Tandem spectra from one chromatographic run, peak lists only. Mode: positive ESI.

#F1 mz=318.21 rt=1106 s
149.0686 6
150.0473 5
175.1354 7
176.0780 11
216.1644 6
244.0810 7
254.0683 14
262.0627 10
271.1036 7
272.1519 100
290.1084 6
300.1544 38
301.1837 4

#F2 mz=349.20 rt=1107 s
203.0067 5
285.1140 5
287.2338 5
289.1087 6
295.1383 5
303.2076 13
313.0695 22
317.1623 5
320.9540 7
331.0620 100
331.8374 7

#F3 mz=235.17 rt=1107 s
133.1183 4
148.9758 4
175.0784 22
177.1560 4
179.0503 15
189.0652 15
193.0763 10
199.1670 8
207.0758 7
217.0593 100

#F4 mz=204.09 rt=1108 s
125.9580 61
138.0501 8
144.0288 5
162.1899 4
167.9407 33
176.0789 6
186.0157 100

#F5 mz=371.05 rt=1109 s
175.0136 6
187.0649 73
188.1526 9
215.1567 9
225.1647 20
227.1808 22
229.1425 49
243.0761 60
244.1104 65
307.1069 7
311.1010 8
315.1257 21
325.0742 19
328.1137 7
335.0815 13
339.0105 7
352.1890 24
353.0709 100

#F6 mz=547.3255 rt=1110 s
215.1081 42
233.0744 50
243.1849 24
251.0748 46
261.1465 25
269.2318 43
401.2385 11
419.3024 21
465.2761 12
475.2238 11
483.2140 26
493.3420 12
501.1735 22
511.1065 70
512.2933 13
529.0244 100
529.5679 22
530.0761 19

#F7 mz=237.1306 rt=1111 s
149.0076 8
163.1836 6
165.0831 9
176.9810 86
186.0288 11
190.9783 38
201.0611 5
219.0946 100

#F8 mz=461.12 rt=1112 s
315.1873 9
333.2183 12
383.2683 5
397.3063 13
399.2412 6
400.1413 8
401.1379 6
414.1816 4
415.1006 13
417.2793 4
425.0739 22
429.0682 6
442.2468 52
443.1534 100

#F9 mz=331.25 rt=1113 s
267.1301 11
285.1571 16
295.2014 31
313.1015 100

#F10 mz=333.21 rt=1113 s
269.0763 11
271.2670 5
273.1643 4
275.0677 4
287.0712 16
289.1885 5
297.2132 22
315.1195 100

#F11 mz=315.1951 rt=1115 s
181.0900 11
195.0671 8
197.0141 6
199.0114 8
213.1089 7
215.1816 8
217.0340 13
219.0171 10
235.0349 7
237.2053 10
243.1649 8
251.2248 7
255.2602 6
261.2489 6
269.2112 13
273.2184 7
279.1056 16
297.1320 100

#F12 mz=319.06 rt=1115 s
173.0942 10
174.1388 4
191.0916 15
229.1618 5
245.0906 6
247.2960 7
249.0576 6
253.0938 4
257.1383 8
259.0891 12
263.1177 15
273.1624 27
275.1706 4
277.1318 4
277.9874 4
283.2710 13
300.1918 12
301.1078 100

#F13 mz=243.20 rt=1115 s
189.2246 34
197.2281 7
207.1280 100
211.0349 49
215.1809 11
225.0860 83
226.0395 6
229.1175 6

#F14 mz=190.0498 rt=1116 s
133.0399 5
133.9928 6
145.9371 5
147.1474 6
147.8645 13
148.9588 100
161.2050 6
161.9839 15
172.0326 32
173.0527 5
174.0311 5
175.1847 4

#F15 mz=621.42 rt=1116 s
353.2395 1
389.3194 1
429.2433 1
447.4270 1
474.8958 1
493.0060 2
541.3782 1
557.2524 3
563.4226 4
564.2639 1
575.3126 1
577.3250 2
582.8530 1
586.3475 1
590.8746 1
603.0784 11
603.8629 2
621.4234 100

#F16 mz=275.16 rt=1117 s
175.2016 4
205.1554 7
214.9682 10
218.9796 7
228.9931 16
231.0482 5
233.0011 7
239.1058 8
247.1493 13
257.1317 100

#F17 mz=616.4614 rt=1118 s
233.0460 4
290.9556 6
309.1336 4
348.9550 13
367.2757 4
425.1246 6
555.4097 4
570.5562 5
581.0124 7
598.0864 30
599.0679 100

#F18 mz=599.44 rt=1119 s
232.7923 9
290.7946 13
348.2310 5
348.9179 12
367.1567 7
471.6743 9
517.2616 12
518.7531 7
539.2578 6
545.2253 15
551.2515 6
553.4672 15
555.4384 8
563.2094 26
564.1454 9
580.5630 6
581.0942 100
582.2472 9

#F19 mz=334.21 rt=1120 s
260.1863 5
288.2735 14
289.1714 12
292.2198 4
298.2328 24
299.0918 5
316.0615 100
317.0131 15

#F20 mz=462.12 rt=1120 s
297.3020 5
373.2293 4
381.1756 5
385.2091 5
397.2797 5
398.9824 9
401.1180 5
407.2290 5
415.2272 12
415.9364 4
417.1940 16
425.1193 10
426.1295 8
427.2180 8
430.2658 7
443.1134 100
444.0885 68
445.0576 10

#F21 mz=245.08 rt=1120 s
137.0697 6
147.1244 6
161.0487 9
171.1610 10
175.0966 11
177.0261 19
184.9917 14
186.1246 8
187.9933 5
189.0369 20
199.1007 12
201.0641 12
203.1392 41
209.2242 6
217.1879 34
227.0309 100
228.2242 12
229.9528 8

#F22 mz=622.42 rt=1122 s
295.2925 2
440.9159 3
495.1528 2
506.5561 3
540.9592 2
564.1772 7
565.3965 2
568.0385 2
568.6204 2
569.2029 4
576.0211 2
579.3302 3
586.2329 7
586.9377 6
604.1412 15
605.2128 3
612.7494 2
622.4153 100

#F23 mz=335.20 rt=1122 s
190.9619 13
203.1190 23
217.0716 25
226.1392 35
229.1915 10
231.0451 32
243.0689 13
245.0799 18
259.0959 15
263.1415 13
270.1689 11
271.1226 31
277.1559 14
284.2130 14
288.0644 10
289.1756 22
299.1799 22
317.1131 100

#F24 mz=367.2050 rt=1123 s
251.0483 1
265.1147 1
267.1576 1
277.2589 1
285.1941 1
303.0424 1
307.1648 1
311.1348 1
321.2300 3
331.0747 4
337.2424 1
339.1528 1
348.2770 1
349.1600 15
350.1138 2
352.2504 13
353.1850 4
367.2084 100

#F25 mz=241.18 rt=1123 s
141.0394 9
163.1321 6
177.1235 18
181.0990 28
194.9671 19
197.0063 6
199.0540 16
205.0853 18
213.1288 11
223.0221 100

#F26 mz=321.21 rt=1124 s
219.1062 21
259.1564 9
275.1329 12
285.2937 8
303.1783 100

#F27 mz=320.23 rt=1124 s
172.0826 4
192.2346 7
198.1134 11
210.1557 4
224.1159 5
226.1482 6
242.2701 7
256.0706 11
260.0832 4
266.2336 8
284.2024 40
302.1187 100
303.0099 5

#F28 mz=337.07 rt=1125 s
191.0090 15
203.1162 10
226.1624 8
227.1121 12
246.1081 9
247.1364 10
263.1674 17
265.2103 7
271.3317 6
272.0932 14
273.2115 9
277.1369 8
289.1984 8
290.2434 8
291.0799 16
301.1366 15
318.1102 17
319.1453 100

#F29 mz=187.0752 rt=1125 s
87.9424 20
105.0023 31
106.9632 5
130.9823 36
141.1199 28
144.1016 17
144.9630 65
145.9322 17
159.0364 82
168.2191 5
169.1314 100
172.1515 16

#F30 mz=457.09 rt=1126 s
189.0594 5
205.0894 8
209.0968 5
265.0721 5
273.0370 5
283.1389 20
293.0483 6
311.1745 36
329.1471 68
329.9877 7
393.0515 7
411.0740 19
412.1732 7
420.1324 6
421.2169 13
438.1750 27
439.0491 100
439.9482 6

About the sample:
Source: Spheciospongia vesparium
Mass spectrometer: 7T LTQ FT Ultra, Thermo Fisher Scientific
Run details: setting: near-shore hard bottom reef; method: reverse phase LC, positive ESI, FT-ICR; material: seawater dissolved organic matter extract; treatment: exhalent seawater
Data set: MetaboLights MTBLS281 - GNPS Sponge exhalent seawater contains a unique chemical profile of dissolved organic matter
